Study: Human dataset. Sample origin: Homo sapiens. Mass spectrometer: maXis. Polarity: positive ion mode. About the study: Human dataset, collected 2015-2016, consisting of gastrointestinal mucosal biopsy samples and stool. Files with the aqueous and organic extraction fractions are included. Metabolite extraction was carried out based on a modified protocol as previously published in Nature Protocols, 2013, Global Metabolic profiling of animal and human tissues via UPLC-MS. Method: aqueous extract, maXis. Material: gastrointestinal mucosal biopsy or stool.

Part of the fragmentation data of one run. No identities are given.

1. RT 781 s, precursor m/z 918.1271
#mass/charge|RA
918.1240|10000
172.1010|800
838.9238|790
316.1471|769
916.6169|749
746.1575|708
108.0823|698
873.5884|677
695.1644|667
91.0590|656
135.1337|656
147.0984|656
215.1643|656
781.3669|656
233.1843|646
191.1758|636
186.1193|625
273.1927|625
313.1935|625
425.1728|625
668.7687|625
744.2289|625
546.6570|615
564.4017|615
914.5902|615
99.0831|595
622.5996|595
716.2215|595

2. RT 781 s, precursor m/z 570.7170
#mass/charge|RA
570.7120|10000
569.0305|2210
239.1862|2018
447.2840|1760
424.2541|1567
125.0925|1545
423.3158|1502
342.2196|1460
204.0946|1438
359.2555|1395
516.8222|1395
172.1193|1373
174.0700|1373
459.9925|1373
490.3478|1373
243.1515|1331
245.2199|1309
367.2284|1309
563.3864|1309
159.1193|1288
164.9235|1266
278.9849|1245
131.0785|1224
157.0990|1224
211.1574|1224
433.2719|1224
505.3299|1224
568.4088|1224

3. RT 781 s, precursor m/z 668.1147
#mass/charge|RA
668.1093|10000
622.0308|1891
203.0999|1170
664.4371|933
390.2566|925
115.0756|892
319.1757|884
496.8121|876
285.2458|843
108.0803|786
389.2600|786
331.2152|778
665.7305|769
447.2904|761
199.1437|745
607.4203|696
446.2541|671
504.6501|655
650.4368|655
666.4562|638
465.9619|630
550.3299|630
233.8089|605
599.4007|597
235.9286|589
215.0359|573
394.2720|573
315.1853|556

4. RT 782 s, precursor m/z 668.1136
#mass/charge|RA
668.1093|10000
622.0270|2135
117.0919|1494
313.1958|954
415.9733|954
233.1751|937
133.0848|886
333.1790|886
405.2422|886
175.1259|852
435.2526|734
619.3659|734
115.0739|726
623.0159|717
505.3373|709
381.2471|658
624.9257|641
317.2097|633
563.3782|633
255.1635|625
206.1439|616
534.3245|616
624.4034|616
143.0498|608
417.7734|608
175.0823|591
378.2091|591

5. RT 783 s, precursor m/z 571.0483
#mass/charge|RA
571.0510|10000
505.3301|1714
117.0894|1573
429.3208|1433
249.0597|1353
184.8882|1002
339.2183|979
447.2870|979
425.2301|933
487.3512|921
137.1399|886
300.2861|862
322.2056|851
312.9702|804
469.3390|781
145.0683|769
444.2634|769
305.2341|757
175.0692|746
285.1685|734
508.0221|734
174.0647|723
263.0795|723
427.9925|723
507.3405|711
188.1090|699
313.1992|699
380.2321|699

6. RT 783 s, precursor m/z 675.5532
#mass/charge|RA
357.2774|10000
358.2790|3455
339.2633|2228
265.2513|1375
311.2727|1013
261.1843|1003
283.2607|970
321.2536|968
340.2727|909
135.1143|840
275.1965|818
247.1677|784
203.1749|757
359.2823|724
221.1524|701
175.1444|690
195.1357|671
163.1467|666
193.1198|666
149.1344|647
247.2417|637
147.1175|604
235.1685|596
215.1778|583
161.1301|537
229.1946|535
201.1645|508
181.1249|489

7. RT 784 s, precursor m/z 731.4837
#mass/charge|RA
731.4822|10000
115.0773|1922
729.5717|1641
729.3806|1610
133.0870|1595
448.2657|1329
292.0595|1298
728.3823|1282
727.9724|1250
354.1911|1203
541.2909|1203
545.3640|1188
357.2701|1172
664.4111|1156
686.1940|1156
446.7922|1125
563.3873|1125
413.2071|1110
550.2829|1095
244.1548|1079
585.3776|1079
360.2292|1063
385.1375|1063
706.1848|1063
547.9371|1047
696.5185|1047
729.9819|1047
341.2850|1032

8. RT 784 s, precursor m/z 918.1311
#mass/charge|RA
918.1276|10000
186.1243|920
780.5045|920
808.0092|884
825.5731|872
181.0575|847
524.0781|847
916.1646|847
175.1297|836
847.3588|836
858.5477|836
879.5392|823
263.1762|811
115.0756|799
434.1616|799
291.0598|787
322.2305|787
172.1103|775
173.1128|775
235.1575|763
345.2266|763
496.3284|763
818.8164|763
151.1039|751
736.8035|751
529.3740|739
108.0838|726
649.3387|726

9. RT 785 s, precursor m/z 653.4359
#mass/charge|RA
653.4383|10000
175.1290|1743
233.1777|1219
117.0899|1066
357.2799|1007
137.1026|973
447.2938|888
445.2789|871
108.0863|778
561.3699|770
521.3256|761
353.2242|719
638.7875|711
651.4424|711
123.8468|702
157.1270|669
409.2744|643
273.1846|626
622.4149|626
621.4304|618
364.2289|609
651.4962|609
261.1350|601
448.2867|601
183.0715|592
366.2333|592
425.2381|592
629.7206|592

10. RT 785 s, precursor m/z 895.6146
#mass/charge|RA
895.6114|10000
233.1700|1059
843.8938|647
886.5826|634
679.4385|601
175.1312|595
115.0772|477
717.1594|477
729.5445|477
874.4056|458
157.1012|451
215.1437|425
737.4625|425
892.3936|418
487.8123|412
159.1359|405
161.1128|405
680.4400|405
570.3887|399
118.0925|386
331.2563|379
447.2549|379
892.6132|379
108.0864|373
668.4595|373
736.9708|373
839.5095|373
407.0308|366

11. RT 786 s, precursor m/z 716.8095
#mass/charge|RA
716.8066|10000
157.1263|1098
233.1810|1016
164.0132|1007
416.3166|944
475.3132|862
506.3455|862
592.4619|862
108.0858|835
133.0891|771
575.4955|762
700.1436|735
337.7059|726
184.0750|717
449.2732|717
264.2619|699
397.2292|699
158.0857|690
210.1117|671
503.3405|671
693.1136|671
697.5792|671
658.7595|662
714.6187|662
714.8069|662
693.4857|653
375.1805|644
159.1209|626

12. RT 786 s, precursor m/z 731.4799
#mass/charge|RA
731.4870|10000
728.4993|3240
186.1215|2377
409.2582|2238
729.8617|2098
417.2201|2028
571.3349|1959
685.9540|1889
284.2985|1818
625.0166|1818
661.6078|1771
714.4454|1771
564.3918|1748
454.2807|1725
390.2488|1702
542.1440|1678
511.3062|1655
543.3253|1655
621.9148|1609
727.4979|1609
728.3644|1609
117.0911|1585
475.3349|1585
686.6996|1585
476.2769|1562
219.1291|1539
284.8189|1539
729.7273|1539

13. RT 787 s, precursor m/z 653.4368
#mass/charge|RA
653.4329|10000
117.0920|1390
475.3001|1070
447.2842|1037
137.1084|894
621.4221|776
357.2737|730
233.1728|659
313.1949|613
417.2649|548
638.1991|548
445.2727|541
460.8034|535
441.2898|502
482.3201|502
422.1534|496
449.2830|496
175.0664|483
276.1465|476
563.3743|476
162.1426|470
633.4167|470
651.2263|470
144.0775|463
373.2517|463
634.0880|463
184.8936|456
379.7198|456

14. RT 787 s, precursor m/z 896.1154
#mass/charge|RA
896.1120|10000
893.2719|968
665.4300|744
723.4866|707
726.5373|699
893.2180|610
807.4942|573
367.1785|565
893.5560|558
115.0786|513
117.0934|506
712.7896|499
768.9103|499
893.3688|499
179.1131|491
660.3951|491
741.3535|491
108.0823|484
888.2604|484
101.0619|476
634.9001|476
565.3661|469
661.4388|469
829.5288|469
206.1415|461
229.0764|461
311.1665|461
717.1533|461

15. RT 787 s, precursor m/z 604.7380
#mass/charge|RA
604.7355|10000
334.2455|1549
250.9621|1126
331.2236|1073
389.2552|1029
602.7425|1008
343.2104|997
597.5209|953
334.1749|910
250.2532|899
431.2784|878
348.1428|823
391.2332|823
596.8497|791
560.1163|769
160.1468|758
240.1627|726
474.2074|726
601.4972|726
283.1654|704
601.8903|704
267.1786|694
401.2614|694
489.3123|694
497.6815|694
437.2771|672
358.1432|650

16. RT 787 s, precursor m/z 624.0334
#mass/charge|RA
622.0286|10000
540.0040|1261
477.9870|427
558.0128|379
475.9927|348
393.9701|316
455.9861|272
624.0302|222
541.0062|205

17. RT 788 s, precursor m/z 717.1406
#mass/charge|RA
717.1407|10000
621.4306|1202
270.2779|1160
537.5445|1118
409.2634|1076
228.1075|970
715.1278|960
581.3348|875
471.6884|854
179.1185|833
335.8505|833
714.4856|812
694.0151|801
265.2660|791
337.2160|791
295.0663|770
664.4314|770
570.8492|759
129.1039|749
341.2884|749
696.5814|749
172.1019|739
687.4612|739
467.3071|728
163.1147|717
447.3056|717
643.4134|717
628.1633|707

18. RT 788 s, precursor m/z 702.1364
#mass/charge|RA
702.1326|10000
184.0742|1044
700.4501|866
438.2622|718
175.0954|674
377.2149|666
648.6946|629
686.1783|607
366.7630|600
447.2982|600
438.7808|592
634.8953|585
700.1209|585
432.7734|570
175.1374|555
421.2441|548
468.3163|548
666.4337|548
151.0836|526
215.1585|526
186.1216|511
527.8339|511
658.9312|511
166.0847|503
243.2103|503
698.2685|503
194.9975|496
345.6926|496

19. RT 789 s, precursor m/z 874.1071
#mass/charge|RA
874.0994|10000
157.1222|1042
389.2473|593
868.1786|579
175.1294|564
505.3429|550
149.0892|543
309.2317|528
375.2230|485
872.5800|485
233.1754|470
108.0823|463
266.1159|463
762.6761|463
157.1039|456
262.1956|456
812.0477|456
815.2210|456
215.1379|448
427.2597|448
489.2948|448
613.1948|448
134.0945|441
243.1514|441
274.1954|441
662.6270|441
680.4556|441
691.6422|441

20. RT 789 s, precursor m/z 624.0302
#mass/charge|RA
622.0281|10000
540.0042|1064
477.9885|653
558.0139|525
624.0272|358
475.9894|325
393.9698|286
541.0068|229

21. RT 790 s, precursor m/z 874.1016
#mass/charge|RA
874.0988|10000
157.1230|702
738.4957|462
137.1093|428
233.1703|386
175.1285|374
447.2932|363
429.2820|347
621.4057|344
679.4569|321
871.1192|321
168.1295|309
747.4515|309
872.5798|302
331.2132|298
273.1814|283
332.1008|283
117.0925|279
157.1018|271
586.8663|267
483.2911|263
680.4713|260
781.4722|252
803.0836|252
166.0893|248
186.1232|248
392.0659|248
639.0995|248

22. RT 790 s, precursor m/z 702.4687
#mass/charge|RA
702.4672|10000
157.1027|725
700.4799|606
505.3546|594
117.0929|521
175.1306|521
700.4274|498
363.1906|459
247.8350|453
609.3794|447
685.6155|442
447.2798|425
195.1449|419
166.0893|414
583.4001|414
177.0655|408
342.7189|408
518.8447|408
699.4767|408
403.2494|396
660.2368|396
685.1986|396
109.0652|385
700.7026|385
196.1052|379
700.3422|379
99.0830|374
576.3791|374

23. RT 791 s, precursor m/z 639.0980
#mass/charge|RA
639.0917|10000
447.2934|1091
266.2456|1023
233.1770|947
237.2145|941
563.3597|906
381.2781|823
191.1309|803
117.0896|796
395.2459|734
175.1283|721
463.2803|700
636.3790|693
294.2417|687
106.0502|679
399.2892|679
599.4296|625
163.0766|618
433.2688|590
331.2046|583
560.2578|583
622.4106|549
623.5121|535
616.6495|529
617.4108|529
621.6462|522
637.4445|522
221.1460|508

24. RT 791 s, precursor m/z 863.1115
#mass/charge|RA
505.3347|10000
447.2927|7563
175.1335|7461
679.4650|7241
621.4116|6768
389.2502|6519
233.1760|6440
737.5029|5645
186.1216|5620
563.3674|5225
215.1448|5049
738.4988|4128
313.1918|3757
117.0913|3606
448.2864|3508
487.3147|3259
564.3730|3083
506.3303|3035
291.2218|2986
255.1523|2910
854.5905|2886
795.5345|2737
331.2043|2588
835.5601|2537
273.1768|2512
157.1033|2462
99.0777|2413
372.2375|2388

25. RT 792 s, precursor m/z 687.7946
#mass/charge|RA
687.7893|10000
309.2565|1251
563.3663|856
463.2865|756
458.2907|689
355.2545|649
475.2829|622
429.2944|616
686.1754|562
438.7851|549
143.0879|542
175.1316|535
408.2379|535
515.1929|522
195.1087|488
311.1982|488
444.7836|488
678.2867|488
165.0982|482
480.2985|482
293.1776|475
203.0892|468
204.0945|468
630.1004|468
683.2205|468
496.8429|462
648.9482|462
685.6780|462

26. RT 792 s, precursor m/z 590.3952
#mass/charge|RA
590.3973|10000
174.0699|1171
161.1356|819
389.2550|729
313.2058|631
380.2413|631
108.0845|622
448.2892|622
587.8793|622
291.0733|606
203.0949|565
117.1062|557
121.1091|549
176.1478|549
467.3159|549
114.1509|532
523.3196|532
569.0350|532
588.7482|532
194.1009|524
583.2319|524
152.1545|516
261.1298|516
505.3232|500
563.1775|491
566.8248|491
573.4699|491

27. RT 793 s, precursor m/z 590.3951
#mass/charge|RA
590.3933|10000
117.0907|837
447.2772|708
433.2788|704
203.1176|545
461.2797|481
175.1351|441
371.2322|441
505.3231|441
389.2545|396
273.1617|352
563.3697|342
203.0979|332
251.0947|332
214.0915|327
485.2094|327
475.2570|317
380.2458|312
505.4326|312
171.1025|307
261.1333|307
588.0476|307
108.0864|302

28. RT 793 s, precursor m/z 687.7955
#mass/charge|RA
687.7944|10000
667.4227|671
157.1006|571
374.2253|559
525.8496|559
405.2422|547
686.1901|547
638.7461|541
578.3686|524
133.0880|518
447.2935|483
496.8383|465
319.2011|459
355.2568|459
380.2473|459
117.0922|447
644.4238|447
684.4767|447
302.2235|441
367.2130|435
485.0210|435
500.6520|435
166.1176|430
684.7560|430
284.8101|424
276.1367|418
685.1050|412
686.2292|412

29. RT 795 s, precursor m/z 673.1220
#mass/charge|RA
673.1187|10000
357.2726|1768
157.1240|1096
261.1860|1033
355.2667|912
108.0866|900
391.2236|824
265.2476|792
438.2706|767
338.2513|659
163.1453|646
657.3326|615
311.2685|596
302.2065|589
565.3577|589
563.3810|570
641.6129|545
166.1237|539
389.2519|539
371.2399|507
670.9630|500
117.0912|488
223.1594|488
414.2946|488
332.2098|482
604.3466|475
149.1257|469
487.3161|469

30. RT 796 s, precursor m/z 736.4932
#mass/charge|RA
736.4907|10000
734.5332|1497
175.1339|1079
371.2401|790
187.1140|775
697.4438|714
716.4611|676
487.3090|661
505.3343|661
679.4752|600
117.0901|593
343.1038|585
468.5172|570
581.3328|570
710.4383|570
99.0817|555
146.0960|540
280.1512|532
596.8599|532
673.1033|532
373.2520|524
653.4175|524
338.3355|517
381.7511|517
679.1057|517
711.4379|517
512.8197|509
548.0305|509

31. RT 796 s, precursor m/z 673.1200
#mass/charge|RA
673.1165|10000
357.2781|833
175.1329|666
504.3192|646
563.3763|548
661.4456|524
671.4557|514
506.3414|509
403.2456|504
355.2592|480
405.2431|480
291.2155|446
173.1286|441
247.1667|441
339.2717|441
389.2403|441
313.1979|426
299.2542|416
146.0912|406
447.2885|406
487.3263|397
475.3135|392
667.6677|392
400.2777|382
670.9265|382
438.7852|372
659.1230|372
474.7843|367

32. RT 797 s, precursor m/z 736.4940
#mass/charge|RA
736.4924|10000
734.5198|1044
367.2207|977
653.4050|977
339.2733|958
733.5247|882
333.1863|843
701.0853|815
99.0811|795
418.2536|786
585.7823|719
117.0934|709
374.2384|709
465.2833|709
512.3196|709
692.4541|709
369.7498|699
381.2147|699
520.8192|699
651.4351|690
481.8093|670
533.3287|661
107.0750|651
237.1499|651
613.3973|651
731.1478|651
706.6981|642
707.4761|642

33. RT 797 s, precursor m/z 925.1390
#mass/charge|RA
925.1351|10000
921.9765|800
923.0117|720
179.1213|638
549.3685|630
429.2822|598
176.1346|558
922.2653|558
859.5104|550
199.1998|542
429.9175|542
721.2047|542
882.9722|533
688.1142|517
796.4539|517
159.1385|509
633.2769|509
721.4774|509
790.4778|509
664.1959|493
673.7703|493
348.0168|469
880.0355|469
202.0809|461
295.8396|461
564.4868|461
103.0747|453
117.0879|453

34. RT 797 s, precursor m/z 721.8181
#mass/charge|RA
721.8133|10000
166.1253|1517
233.1756|1241
421.2464|1099
490.3017|1066
718.4526|1066
718.1567|1011
117.0920|956
716.2480|868
718.5414|868
313.2024|857
479.2801|846
715.2418|846
719.2189|846
673.4580|835
509.0050|813
115.0735|791
711.8606|791
170.1095|780
266.0966|780
147.1105|758
172.1104|758
176.1558|758
179.1080|758
255.1508|758
359.7141|758
429.2696|758
498.3036|758

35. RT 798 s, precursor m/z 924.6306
#mass/charge|RA
924.6312|10000
922.0059|1157
175.1318|936
496.2976|520
489.2951|506
726.2053|485
333.2444|471
186.1217|464
922.6400|464
123.1148|457
548.3334|457
702.1133|457
755.5154|437
235.1619|430
337.2720|430
433.2771|430
283.1589|423
407.0230|423
586.8666|423
722.1724|416
682.3782|409
832.1453|409
179.1133|402
491.3266|402
917.7861|402
291.2296|395
563.3762|395
770.4955|395

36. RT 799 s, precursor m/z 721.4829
#mass/charge|RA
721.4806|10000
718.1527|1014
175.1326|996
389.2438|925
117.0927|889
233.1671|835
719.7623|827
719.4836|809
409.2585|800
679.4516|800
491.3057|791
680.6118|765
157.1252|756
453.2688|711
475.8126|711
586.3749|693
175.0981|676
263.1570|667
678.6994|667
245.1697|658
399.2033|658
143.0879|649
686.4445|649
447.2918|640
157.1069|622
265.0814|622
643.3987|622
719.4313|622

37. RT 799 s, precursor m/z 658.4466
#mass/charge|RA
658.4403|10000
280.2643|1869
251.2356|1747
308.2571|1696
395.2913|1458
145.0593|1439
396.2928|1053
413.2970|989
563.3856|970
326.2667|957
389.2546|944
281.2626|899
309.2589|867
186.1200|771
299.2555|771
175.1327|751
119.0874|732
117.0918|700
233.2262|693
283.1925|662
234.1833|649
397.2998|623
137.1050|616
252.2390|604
255.1509|604
327.2820|604
387.2302|597
163.0680|565

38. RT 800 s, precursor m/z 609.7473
#mass/charge|RA
609.7453|10000
108.0857|1619
175.1316|1343
447.2912|1168
433.2751|1125
313.1931|1052
233.1732|944
563.3764|936
505.3328|842
409.2615|813
549.3533|718
389.2450|682
255.1509|675
331.2059|638
487.3218|631
607.3913|624
294.2410|602
606.4094|588
395.7396|559
606.2809|559
568.8503|551
380.2207|522
607.0604|522
115.0761|515
496.3192|515
166.1274|508
474.2989|508
158.0484|493

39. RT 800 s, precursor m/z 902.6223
#mass/charge|RA
902.6202|10000
137.1097|657
389.2607|657
117.0934|479
115.0783|427
175.1300|422
823.0480|394
169.2048|380
186.1244|375
843.5709|356
108.0886|338
291.2169|338
445.2835|333
253.1837|324
711.4680|324
795.5613|314
118.0991|310
349.2618|310
898.2900|310
370.3088|305
388.3511|305
415.9044|305
622.4332|305
873.6122|300
195.1394|286
157.1272|281
191.0300|281
177.1345|277

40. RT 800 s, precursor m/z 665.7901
#mass/charge|RA
622.0260|10000
663.4349|5479
447.2908|5298
446.2840|4570
117.0908|4363
663.4818|4363
429.2773|3921
389.2524|3870
533.3440|3767
388.2368|3376
547.3519|3142
496.8033|3118
409.7598|2910
408.2527|2856
162.1174|2778
446.7817|2754
609.7426|2754
664.1859|2700
417.2640|2625
533.8371|2625
175.1326|2520
438.7770|2520
525.3428|2494
609.3985|2494
197.1091|2467
562.8663|2467
663.9267|2441
623.0333|2338

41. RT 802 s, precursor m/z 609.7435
#mass/charge|RA
609.7441|10000
175.1333|783
505.3374|703
409.2706|628
467.3085|573
554.3804|544
115.0735|539
389.2508|533
371.2461|504
233.1702|489
157.1242|444
447.2961|439
433.2924|424
496.3286|399
283.1522|379
272.1167|374
323.1921|364
421.2341|364
589.4825|359
224.9983|354
273.7014|349
408.2727|349
186.1308|344
438.2773|344
468.2565|344
306.2435|339
604.3563|339

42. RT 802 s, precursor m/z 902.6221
#mass/charge|RA
902.6204|10000
175.1336|551
447.2905|397
621.4031|370
739.5008|354
848.2283|354
117.0907|334
563.3658|331
162.9039|324
535.3575|287
389.2545|280
505.3352|280
737.5069|277
206.1456|260
370.2206|260
552.1053|254
796.5548|244
811.5530|244
166.1356|240
186.1216|240
506.3403|240
244.1580|230
173.1165|227
177.1185|227
391.2743|227
637.3903|227
232.1290|224
255.1539|224

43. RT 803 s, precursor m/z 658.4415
#mass/charge|RA
658.4410|10000
308.2572|1125
280.2613|894
145.0608|880
175.1359|856
482.3124|787
251.2337|759
163.0677|709
413.2996|704
656.4339|681
395.2876|667
186.1224|625
309.2595|593
326.2661|542
327.2730|542
281.2668|537
447.3000|509
389.2538|500
656.5395|431
642.9290|421
400.7673|412
511.3407|407
468.3034|403
621.4197|403
656.9237|380
233.2277|370
438.7892|370
651.3911|366

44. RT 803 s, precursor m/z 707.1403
#mass/charge|RA
707.1392|10000
563.3828|842
137.1074|763
672.4429|728
551.3511|722
704.4647|706
391.2305|597
184.0753|575
493.2881|557
649.7646|535
607.4031|518
564.3446|512
690.2454|455
436.2540|450
505.1998|450
293.2300|444
390.2395|444
209.1320|432
300.8100|432
652.7612|432
117.0924|427
475.3002|427
535.5369|427
663.4306|427
197.1237|415
667.8223|415
704.9159|410
705.2805|410

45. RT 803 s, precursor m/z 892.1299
#mass/charge|RA
389.2473|10000
563.3706|7383
447.2902|7163
621.4126|6938
175.1301|6206
737.4916|5723
505.3370|4900
117.0901|4722
186.1249|4192
888.6118|4014
233.1734|3635
503.3322|3369
795.5356|3281
506.3416|3237
853.5904|3103
115.0794|2971
177.1165|2971
331.2024|2905
215.1391|2839
622.4199|2661
561.3546|2639
97.0609|2617
371.2403|2617
619.4031|2527
206.1397|2483
448.2894|2417
793.5414|2417
679.4562|2395

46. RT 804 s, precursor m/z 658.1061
#mass/charge|RA
658.1048|10000
656.4285|546
247.1712|541
389.2498|516
395.2526|516
99.0811|511
308.2549|498
481.2982|421
281.2586|404
545.3654|396
175.1308|387
357.2796|387
280.2646|382
361.1993|378
373.2352|374
145.0600|357
361.2259|348
381.7377|344
117.0900|339
491.3315|339
328.1739|335
552.3438|327
111.1158|322
177.1126|322
423.2505|322
577.3591|322
244.1718|314
547.3572|309

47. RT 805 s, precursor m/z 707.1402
#mass/charge|RA
707.1382|10000
186.1189|748
108.0854|659
231.1597|607
704.4646|602
410.2581|596
233.1793|570
704.4271|481
700.9843|476
693.4651|429
586.3362|408
352.2296|403
359.2252|403
562.0117|397
387.7510|392
331.2639|382
196.0831|371
232.7449|371
379.7394|371
672.9539|371
396.2203|366
426.9103|366
491.3310|356
175.1372|350
479.6535|350
538.4009|350
677.4637|350
117.0924|345

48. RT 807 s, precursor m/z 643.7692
#mass/charge|RA
643.7640|10000
224.1631|916
621.4124|692
371.2437|635
117.0912|629
447.2875|629
641.5083|617
175.1298|604
108.0853|511
606.5648|486
166.1278|480
381.7237|467
453.3025|467
193.1123|461
442.2604|461
380.2397|449
330.2031|436
541.4159|430
640.4487|430
489.3239|424
417.2731|417
641.9050|417
483.2255|411
489.8167|411
290.1573|405
313.2871|405
641.6429|405

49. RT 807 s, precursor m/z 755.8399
#mass/charge|RA
755.8340|10000
117.0921|1166
233.1807|1060
753.5621|1039
157.1248|965
305.1506|901
753.4681|891
187.0949|838
591.8718|838
682.9552|827
711.4793|827
560.5970|806
496.8303|795
543.2049|795
369.2370|785
703.1190|785
410.2534|764
677.4512|764
737.5015|764
750.7689|764
751.1451|764
301.2211|753
745.7114|753
175.1286|742
255.2461|742
325.2169|742
400.2735|732
643.7623|732

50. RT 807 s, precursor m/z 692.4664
#mass/charge|RA
692.4658|10000
505.3199|989
233.1716|933
117.0887|712
380.2525|690
485.3101|645
689.4682|611
688.7822|599
157.1266|582
689.1061|582
388.2354|576
461.2715|543
579.3676|531
355.2641|503
690.1921|480
418.2574|475
562.3632|469
622.4339|469
272.1952|452
347.1929|446
467.3008|441
552.5145|441
338.1957|435
621.4189|435
673.4240|435
689.6796|435
475.8071|430
669.7260|430

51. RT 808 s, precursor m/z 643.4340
#mass/charge|RA
643.4322|10000
447.2983|758
180.1134|657
175.1280|631
607.4030|631
381.2300|600
294.2465|581
622.4338|530
502.6890|505
224.1720|493
299.1589|493
409.1698|493
231.1142|486
545.3809|480
641.9066|474
108.0801|467
143.1069|455
501.3245|455
418.2126|448
364.2290|442
422.2803|442
431.7721|442
447.2924|442
157.1014|436
425.2710|436
536.3440|436
633.9178|436
